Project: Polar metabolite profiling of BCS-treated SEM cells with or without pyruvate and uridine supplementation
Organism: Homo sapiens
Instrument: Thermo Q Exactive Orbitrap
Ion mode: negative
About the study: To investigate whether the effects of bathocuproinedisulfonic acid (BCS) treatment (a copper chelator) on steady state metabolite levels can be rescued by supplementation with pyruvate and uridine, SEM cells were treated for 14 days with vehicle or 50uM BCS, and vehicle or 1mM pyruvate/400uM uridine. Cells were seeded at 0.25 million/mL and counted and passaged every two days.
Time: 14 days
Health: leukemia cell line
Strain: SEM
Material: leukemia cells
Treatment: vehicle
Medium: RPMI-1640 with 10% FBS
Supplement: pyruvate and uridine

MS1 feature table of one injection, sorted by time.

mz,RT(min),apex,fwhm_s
318.985,2.29,3.0e5,6
185.028,2.29,2.8e5,7
148.988,2.29,2.4e5,18
150.019,2.29,2.1e5,7
179.055,2.29,1.5e5,9
147.056,2.29,1.4e5,9
81.046,2.29,1.4e5,90
155.071,2.29,1.1e5,31
274.000,2.29,8.7e4,7
215.092,2.29,8.3e4,7
513.994,2.29,7.3e4,6
281.161,2.29,7.1e4,4
449.048,2.31,2.3e5,6
423.965,2.31,1.5e5,4
381.092,2.31,1.2e5,4
336.996,2.31,1.1e5,7
425.081,2.31,8.1e4,6
350.046,2.31,7.8e4,4
126.996,2.32,1.2e6,7
206.004,2.32,1.1e6,6
197.012,2.32,8.0e5,7
443.038,2.32,4.4e5,4
176.035,2.32,3.8e5,6
163.076,2.32,3.7e5,6
480.975,2.32,2.9e5,3
241.084,2.32,2.3e5,3
219.023,2.32,2.2e5,6
545.973,2.32,2.2e5,5
547.953,2.32,2.0e5,7
547.077,2.32,1.8e5,5
270.044,2.32,1.7e5,4
145.087,2.32,1.6e5,12
199.097,2.32,1.6e5,22
187.134,2.32,1.3e5,10
156.983,2.32,1.3e5,6
434.022,2.32,1.3e5,4
112.988,2.32,1.2e5,72
285.126,2.32,1.2e5,4
146.025,2.32,1.2e5,21
221.999,2.32,1.2e5,3
111.045,2.32,1.1e5,13
110.991,2.32,1.1e5,9
300.158,2.32,1.0e5,3
219.041,2.32,9.6e4,6
527.033,2.32,9.1e4,4
291.160,2.32,8.9e4,24
527.973,2.32,8.0e4,6
279.160,2.32,7.6e4,4
413.953,2.32,7.4e4,9
431.228,2.32,7.0e4,4
593.996,2.32,6.8e4,3
221.155,2.32,6.8e4,7
241.108,2.32,6.7e4,6
394.965,2.34,1.5e6,3
256.155,2.34,3.3e5,4
257.981,2.34,3.3e5,3
398.230,2.34,3.2e5,4
320.089,2.34,3.2e5,4
232.024,2.34,1.6e5,3
258.171,2.34,1.6e5,7
302.990,2.34,1.3e5,5
334.050,2.34,1.2e5,3
464.302,2.34,1.0e5,4
482.972,2.34,8.4e4,4
399.048,2.34,7.1e4,4
515.981,2.34,1.4e6,3
214.145,2.34,1.3e6,4
151.051,2.34,7.1e5,4
475.110,2.34,6.8e5,3
490.881,2.34,6.1e5,4
173.118,2.34,4.8e5,7
183.103,2.34,4.6e5,7
157.087,2.34,4.4e5,10
199.007,2.34,3.5e5,9
136.053,2.34,3.5e5,4
306.985,2.34,3.2e5,6
421.017,2.34,3.1e5,3
168.012,2.34,3.0e5,106
107.061,2.34,2.5e5,4
185.082,2.34,2.3e5,27
312.996,2.34,2.3e5,6
169.087,2.34,2.1e5,13
646.988,2.34,2.0e5,6
385.034,2.34,1.9e5,5
373.991,2.34,1.8e5,4
497.092,2.34,1.8e5,4
350.976,2.34,1.8e5,6
259.033,2.34,1.8e5,4
333.014,2.34,1.7e5,7
133.041,2.34,1.7e5,6
167.046,2.34,1.6e5,6
122.025,2.34,1.4e5,63
529.997,2.34,1.4e5,4
526.164,2.34,1.4e5,4
435.032,2.34,1.4e5,5
131.071,2.34,1.4e5,57
242.013,2.34,1.3e5,3
154.087,2.34,1.2e5,24
241.144,2.34,1.1e5,8
253.047,2.34,1.1e5,3
306.967,2.34,1.1e5,3
173.082,2.34,1.1e5,50
137.061,2.34,1.1e5,4
339.157,2.34,9.9e4,4
315.181,2.34,9.2e4,4
362.994,2.34,9.0e4,4
150.043,2.34,8.9e4,4
254.698,2.34,8.4e4,5
471.991,2.34,8.3e4,4
257.176,2.34,8.2e4,4
211.097,2.34,8.2e4,20
419.003,2.34,8.1e4,6
434.996,2.34,7.9e4,4
344.036,2.34,7.4e4,4
411.037,2.34,7.0e4,18
229.023,2.34,6.1e4,6
609.027,2.34,6.0e4,6
483.022,2.36,1.8e5,18
549.950,2.36,1.7e5,4
429.022,2.36,1.3e5,6
143.071,2.37,2.0e5,49
171.066,2.37,1.7e5,81
149.991,2.37,1.5e5,65
200.129,2.37,8.2e4,9
261.134,2.37,7.2e4,4
243.160,2.39,7.5e4,12
93.034,2.39,2.8e5,27
187.061,2.39,1.3e5,29
348.978,2.39,8.7e4,5
111.020,2.39,7.8e4,6
647.990,2.39,7.2e4,7
213.077,2.39,7.0e4,9
182.009,2.39,6.7e4,14
115.004,2.42,9.7e4,81
123.056,2.42,6.8e4,9
137.024,2.44,1.6e5,20
185.112,2.44,1.5e5,70
149.042,2.44,1.2e5,12
178.984,2.47,3.6e5,12
172.991,2.47,1.3e5,9
169.098,2.47,1.1e5,48
136.016,2.47,1.0e5,12
383.976,2.49,2.2e5,14
148.988,2.49,1.6e5,8
131.035,2.49,1.4e5,88
223.980,2.49,9.7e4,12
169.984,2.49,7.7e4,8
151.040,2.52,4.1e5,51
96.009,2.52,6.7e4,15
337.992,2.54,1.1e5,11
135.045,2.54,1.1e5,26
183.995,2.54,8.2e4,14
171.012,2.54,7.8e4,9
211.134,2.54,6.9e4,12
128.997,2.54,6.8e4,32
182.987,2.57,8.5e5,15
605.970,2.57,3.5e5,14
148.988,2.57,2.6e5,8
150.998,2.57,8.0e4,17
426.956,2.57,7.6e4,15
285.207,2.57,6.9e4,5
244.985,2.57,6.7e4,5
74.991,2.59,2.3e5,45
178.928,2.59,1.9e5,14
180.999,2.59,1.3e5,11
151.001,2.59,1.1e5,21
290.990,2.59,1.1e5,14
398.969,2.59,7.4e4,21
151.997,2.59,7.0e4,18
179.976,2.59,6.4e4,23
148.945,2.62,1.3e5,14
219.968,2.62,9.9e4,21
139.994,2.62,8.0e4,18
152.035,2.62,6.6e4,15
133.017,2.62,6.5e4,12
114.020,2.62,6.1e4,23
179.055,2.64,2.2e5,6
149.042,2.64,1.5e5,17
92.022,2.64,1.5e5,60
222.972,2.64,1.2e5,15
210.023,2.64,1.1e5,12
93.019,2.64,1.0e5,74
137.940,2.64,8.5e4,42
200.174,2.64,8.3e4,23
236.105,2.64,7.0e4,5
198.954,2.64,6.6e4,11
220.147,2.64,6.4e4,12
228.205,2.64,6.2e4,8
287.970,2.64,6.0e4,6
165.019,2.67,3.3e5,105
135.971,2.67,1.1e5,54
248.080,2.67,1.1e5,12
93.001,2.67,8.3e4,27
150.998,2.67,7.8e4,8
223.071,2.67,6.7e4,6
178.998,2.69,4.3e5,69
148.946,2.69,1.6e5,9
177.092,2.69,1.0e5,47
410.959,2.69,8.4e4,18
252.088,2.69,8.0e4,9
145.123,2.69,7.0e4,12
194.006,2.69,6.7e4,14
222.894,2.69,6.5e4,9
178.984,2.72,5.2e5,24
83.014,2.72,2.5e5,12
200.002,2.72,1.1e5,18
199.097,2.72,1.1e5,35
113.024,2.72,9.6e4,8
173.018,2.72,7.7e4,26
143.035,2.72,7.1e4,8
124.003,2.72,6.8e4,9
414.945,2.72,6.2e4,11
139.023,2.74,1.8e5,81
223.980,2.74,1.4e5,50
98.967,2.74,6.8e4,29
126.011,2.77,1.1e6,15
533.991,2.77,3.7e5,15
440.955,2.77,1.1e5,33
337.980,2.77,9.5e4,12
434.070,2.77,9.3e4,50
118.030,2.77,8.1e4,20
155.071,2.77,6.1e4,15
167.038,2.77,6.1e4,6
261.937,2.79,1.2e6,15
448.966,2.79,1.4e6,53
115.040,2.79,5.1e5,29
413.942,2.79,1.9e5,21
192.067,2.79,1.9e5,36
389.986,2.79,1.2e5,12
150.998,2.79,1.1e5,11
130.017,2.79,9.5e4,35
193.062,2.79,8.6e4,11
201.077,2.79,8.2e4,15
310.003,2.81,3.4e5,14
470.949,2.81,9.8e4,39
384.963,2.81,9.4e4,16
224.977,2.82,9.6e5,60
128.009,2.82,3.3e5,17
148.988,2.82,3.1e5,21
148.999,2.82,2.6e5,67
173.002,2.82,2.6e5,15
170.009,2.82,1.6e5,9
135.945,2.82,1.6e5,91
151.005,2.82,1.4e5,51
95.980,2.82,1.2e5,85
207.995,2.82,1.2e5,15
149.002,2.82,1.1e5,35
126.905,2.82,8.3e4,11
444.928,2.82,7.4e4,32
221.022,2.82,6.6e4,10
364.061,2.84,3.5e5,26
714.927,2.84,1.8e5,23
549.950,2.84,1.8e5,20
484.927,2.84,1.5e5,37
148.946,2.84,1.5e5,49
742.541,2.84,8.0e4,18
221.082,2.84,6.9e4,11
153.979,2.84,6.3e4,12
92.025,2.84,6.1e4,6
150.002,2.87,1.4e6,88
144.030,2.87,2.1e5,18
102.002,2.87,1.8e5,11
157.051,2.87,1.2e5,50
84.009,2.87,1.1e5,18
163.985,2.87,1.0e5,32
194.997,2.87,9.2e4,6
100.985,2.87,8.2e4,14
113.061,2.87,7.7e4,17
254.067,2.87,6.2e4,18
179.000,2.89,5.4e5,75
149.000,2.89,3.7e5,67
148.988,2.89,3.6e5,23
449.970,2.89,2.7e5,50
143.071,2.89,2.0e5,46
151.993,2.89,1.7e5,70
306.966,2.89,9.6e4,26
148.943,2.89,8.7e4,9
124.003,2.89,7.4e4,11
468.953,2.92,1.2e6,41
135.002,2.92,1.8e5,67
137.036,2.92,1.7e5,57
132.012,2.92,1.5e5,9
151.000,2.92,1.3e5,14
98.025,2.92,1.2e5,35
178.051,2.92,8.9e4,23
103.040,2.92,6.4e4,30
429.022,2.94,1.1e5,21
446.907,2.94,6.9e4,56
446.920,2.94,6.5e4,15
122.007,2.94,6.4e5,50
190.054,2.94,3.0e5,21
500.920,2.94,1.0e5,44
133.017,2.94,9.1e4,12
194.006,2.94,7.9e4,18
139.994,2.94,7.1e4,9
154.000,2.94,6.0e4,11
447.036,2.96,7.5e4,45
178.984,2.97,5.5e5,15
100.040,2.97,5.1e5,11
87.009,2.97,3.6e5,15
166.985,2.97,3.5e5,78
442.932,2.97,3.4e5,29
199.982,2.97,2.1e5,32
368.965,2.97,2.1e5,17
339.030,2.97,1.2e5,20
138.990,2.97,8.3e4,35
822.584,2.97,7.7e4,9
218.985,2.97,7.0e4,20
522.081,2.97,6.3e4,18
251.013,2.97,6.3e4,5
179.992,2.99,4.9e5,72
133.994,2.99,3.3e5,82
179.056,2.99,2.7e5,24
116.035,2.99,1.8e5,18
149.043,2.99,1.6e5,24
179.046,2.99,8.5e4,8
195.012,2.99,8.3e4,8
182.988,2.99,7.3e4,14
166.993,2.99,7.0e4,8
228.205,2.99,7.0e4,6
353.049,3.02,7.6e5,14
122.995,3.02,5.2e5,76
178.984,3.02,5.0e5,30
198.990,3.02,3.9e5,18
225.981,3.02,1.1e5,13
200.002,3.02,1.1e5,9
370.973,3.02,8.7e4,5
89.027,3.02,8.2e4,17
99.045,3.02,7.8e4,17
123.009,3.02,7.7e4,6
201.113,3.02,7.5e4,15
297.244,3.02,6.9e4,11
98.967,3.02,6.8e4,12
105.936,3.02,6.7e4,9
149.994,3.04,3.2e5,57
133.087,3.04,1.2e5,17
125.900,3.04,7.5e4,12
145.014,3.04,7.0e4,21
563.019,3.04,6.5e4,18
118.030,3.04,6.4e4,8
492.876,3.07,2.3e5,20
129.030,3.07,9.7e4,57
311.914,3.07,7.5e4,9
185.118,3.07,7.5e4,12
230.986,3.07,7.0e4,20
109.041,3.07,6.7e4,53
132.986,3.07,6.7e4,27
220.147,3.07,6.3e4,15
239.140,3.07,6.1e4,13
521.991,3.09,1.4e5,17
415.007,3.09,1.9e5,25
178.926,3.09,1.3e5,6
179.005,3.09,1.1e5,14
371.017,3.09,8.3e4,20
154.087,3.09,7.7e4,21
253.046,3.09,7.3e4,16
127.040,3.09,6.6e4,47
397.947,3.11,6.6e5,25
490.881,3.12,9.6e5,34
407.002,3.12,4.2e5,25
148.988,3.12,2.9e5,25
846.593,3.12,1.1e5,15
522.853,3.12,9.7e4,24
113.024,3.12,6.1e4,12
93.034,3.14,1.9e5,40
123.902,3.14,1.5e5,24
742.955,3.14,1.3e5,18
348.978,3.14,1.2e5,12
399.943,3.14,1.1e5,12
262.974,3.14,9.7e4,12
128.997,3.14,8.3e4,20
96.977,3.14,7.8e4,15
243.160,3.14,6.9e4,6
121.041,3.14,6.5e4,9
178.985,3.17,4.4e5,12
480.890,3.17,2.0e5,12
209.057,3.17,1.4e5,17
127.004,3.17,1.0e5,33
154.000,3.17,6.1e4,8
378.988,3.19,1.2e6,24
346.980,3.19,1.3e5,8
452.967,3.19,8.7e4,12
380.983,3.19,7.5e4,8
226.181,3.21,6.4e4,14
186.114,3.22,3.1e5,31
196.007,3.22,6.1e4,6
256.046,3.24,1.4e6,21
238.072,3.24,3.3e5,19
128.035,3.24,3.2e5,109
379.991,3.24,2.1e5,22
170.001,3.24,2.0e5,9
274.057,3.24,1.1e5,4
114.020,3.24,9.5e4,7
130.023,3.24,8.3e4,14
694.894,3.24,7.8e4,10
250.018,3.24,7.5e4,10
463.905,3.24,7.2e4,15
171.997,3.24,7.2e4,7
253.217,3.24,6.3e4,3
167.994,3.27,1.1e6,15
